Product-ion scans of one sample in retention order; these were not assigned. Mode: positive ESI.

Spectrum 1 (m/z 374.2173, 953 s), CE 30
> 25 %:
59.873	88.112	96.441	100.755	102.128	354.865

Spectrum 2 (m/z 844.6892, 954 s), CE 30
> 25 %:
184.073
5–25 %:
103.196	219.804	260.685	277.088

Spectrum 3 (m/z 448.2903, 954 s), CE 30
> 25 %:
54.002	66.003	88.112	227.777	321.347

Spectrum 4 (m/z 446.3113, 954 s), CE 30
> 25 %:
59.098	63.380	67.990	71.848	75.917	85.795	143.990	154.429	267.429

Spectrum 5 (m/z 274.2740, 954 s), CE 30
> 25 %:
63.889	193.123	239.129	252.786	271.196	274.274

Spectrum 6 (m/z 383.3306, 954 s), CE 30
> 25 %:
383.330
5–25 %:
87.919	240.209	266.317	319.949

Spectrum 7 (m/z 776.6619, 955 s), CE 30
> 25 %:
184.073
5–25 %:
185.076	186.078

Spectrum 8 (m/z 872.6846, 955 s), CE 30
> 25 %:
184.073
5–25 %:
185.077	816.639
≤ 5 %:
186.079	430.118

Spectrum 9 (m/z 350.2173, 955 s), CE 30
> 25 %:
50.620	185.809	202.583

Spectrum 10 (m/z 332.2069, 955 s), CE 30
> 25 %:
68.777	70.750	90.395

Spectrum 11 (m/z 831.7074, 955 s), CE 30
> 25 %:
184.073

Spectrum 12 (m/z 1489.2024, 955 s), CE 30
> 25 %:
184.073

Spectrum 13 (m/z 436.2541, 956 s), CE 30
> 25 %:
149.023	167.034
5–25 %:
186.939	402.083

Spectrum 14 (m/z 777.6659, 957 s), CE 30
> 25 %:
184.073
5–25 %:
185.076	186.078

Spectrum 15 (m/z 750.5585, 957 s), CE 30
> 25 %:
88.112
5–25 %:
203.955	414.447	467.022

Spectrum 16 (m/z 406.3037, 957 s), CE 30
> 25 %:
51.969	88.112	110.951	138.920	162.080	209.890	393.311	397.298	406.302

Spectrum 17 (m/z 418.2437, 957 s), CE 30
> 25 %:
74.855	88.112	100.722	109.862	115.440	117.721

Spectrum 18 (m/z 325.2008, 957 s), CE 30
> 25 %:
92.945	180.021	275.804	279.877

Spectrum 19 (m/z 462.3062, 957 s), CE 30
> 25 %:
54.971	153.508	159.539	179.538	320.989	331.862

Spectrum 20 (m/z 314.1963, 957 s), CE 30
> 25 %:
50.972	63.306	63.710	70.328	192.228

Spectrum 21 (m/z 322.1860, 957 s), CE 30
> 25 %:
60.693	103.091	106.814	164.803	276.095

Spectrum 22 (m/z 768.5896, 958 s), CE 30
> 25 %:
120.966	164.008	605.554	627.544	725.514
5–25 %:
95.048	184.075	191.239	250.252	264.971	337.685	601.856

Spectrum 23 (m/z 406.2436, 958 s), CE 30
> 25 %:
88.112	133.990	336.980	397.300

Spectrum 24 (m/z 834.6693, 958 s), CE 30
> 25 %:
184.073
5–25 %:
108.108	129.931	143.933	233.773	575.480

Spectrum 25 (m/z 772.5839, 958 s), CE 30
> 25 %:
184.073

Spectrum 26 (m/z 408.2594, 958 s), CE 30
> 25 %:
89.060	138.903	142.844	168.066

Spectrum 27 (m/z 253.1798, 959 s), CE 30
> 25 %:
51.365	51.588	55.587	65.813	104.419	134.547	172.366

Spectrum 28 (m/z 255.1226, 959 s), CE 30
> 25 %:
73.150	90.148	100.918	109.101

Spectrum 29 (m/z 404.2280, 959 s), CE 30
> 25 %:
70.496	88.112	223.444	237.868	250.433	349.249

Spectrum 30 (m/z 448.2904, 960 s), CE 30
> 25 %:
59.061	88.112
5–25 %:
169.821	427.003

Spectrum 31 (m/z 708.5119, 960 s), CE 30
> 25 %:
495.266	551.328	607.392
5–25 %:
82.022	131.877	417.305	439.202	496.267	552.332	608.392	663.455

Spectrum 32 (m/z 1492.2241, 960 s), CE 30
> 25 %:
184.073	612.567	736.559	795.635
5–25 %:
165.134	775.152	1302.257

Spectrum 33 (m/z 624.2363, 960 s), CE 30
> 25 %:
71.209	79.243	111.045	232.906	521.442

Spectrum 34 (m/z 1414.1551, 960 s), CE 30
> 25 %:
206.120	282.868	736.562	775.080	795.637

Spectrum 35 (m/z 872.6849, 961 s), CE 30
> 25 %:
184.073
5–25 %:
309.275	544.325

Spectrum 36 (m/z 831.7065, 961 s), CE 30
> 25 %:
184.073
5–25 %:
108.867	159.181	250.254

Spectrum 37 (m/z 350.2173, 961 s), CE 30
> 25 %:
51.070	51.966	54.055	61.961	74.890	76.025	90.009	90.879	99.044	101.957	108.048	112.062	131.119	140.143	149.161	151.902	161.954	173.923	175.812	180.090	196.152	204.772	216.161	218.798	226.971	269.769	289.703	329.938

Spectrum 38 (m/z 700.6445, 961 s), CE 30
> 25 %:
80.461	97.062	196.270	290.406	328.786	358.523

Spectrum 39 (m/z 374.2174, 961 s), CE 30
> 25 %:
59.060	88.112	102.128	152.061	182.199

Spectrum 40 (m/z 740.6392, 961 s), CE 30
> 25 %:
106.651	178.587	497.593

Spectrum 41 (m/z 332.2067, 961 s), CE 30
> 25 %:
50.212	52.230	53.207	53.220	59.899	88.112	90.621	132.910

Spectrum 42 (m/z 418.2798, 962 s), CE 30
> 25 %:
59.060	74.097	88.112	391.230

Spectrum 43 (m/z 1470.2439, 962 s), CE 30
> 25 %:
153.275	652.007

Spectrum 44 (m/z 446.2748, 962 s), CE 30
> 25 %:
59.986	67.057	67.937	88.112	102.061	175.994	186.013	387.106

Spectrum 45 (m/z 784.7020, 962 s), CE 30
> 25 %:
88.112	184.073	643.565
5–25 %:
163.867	199.969	644.567	678.189

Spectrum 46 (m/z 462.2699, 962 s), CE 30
> 25 %:
59.060	60.003	88.112	98.069	102.128	123.042	129.093	262.739	445.776

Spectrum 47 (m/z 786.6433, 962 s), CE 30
> 25 %:
184.073	250.253
5–25 %:
238.253	268.263	576.570	588.571	606.582
≤ 5 %:
590.584

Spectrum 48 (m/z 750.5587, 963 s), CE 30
> 25 %:
88.112

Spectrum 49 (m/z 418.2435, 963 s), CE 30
> 25 %:
57.902	88.112	124.138	360.940

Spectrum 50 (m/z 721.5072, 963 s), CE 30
> 25 %:
101.023	371.048	481.454	538.774	579.568	580.563	594.413

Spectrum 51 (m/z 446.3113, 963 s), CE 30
> 25 %:
88.112
5–25 %:
75.716	92.190	102.226	111.975	142.416	243.013

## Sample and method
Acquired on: Thermo Orbitrap ID-X Tribrid
Method: positive mode lipidomics, C18
Run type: pooled QC
Sample: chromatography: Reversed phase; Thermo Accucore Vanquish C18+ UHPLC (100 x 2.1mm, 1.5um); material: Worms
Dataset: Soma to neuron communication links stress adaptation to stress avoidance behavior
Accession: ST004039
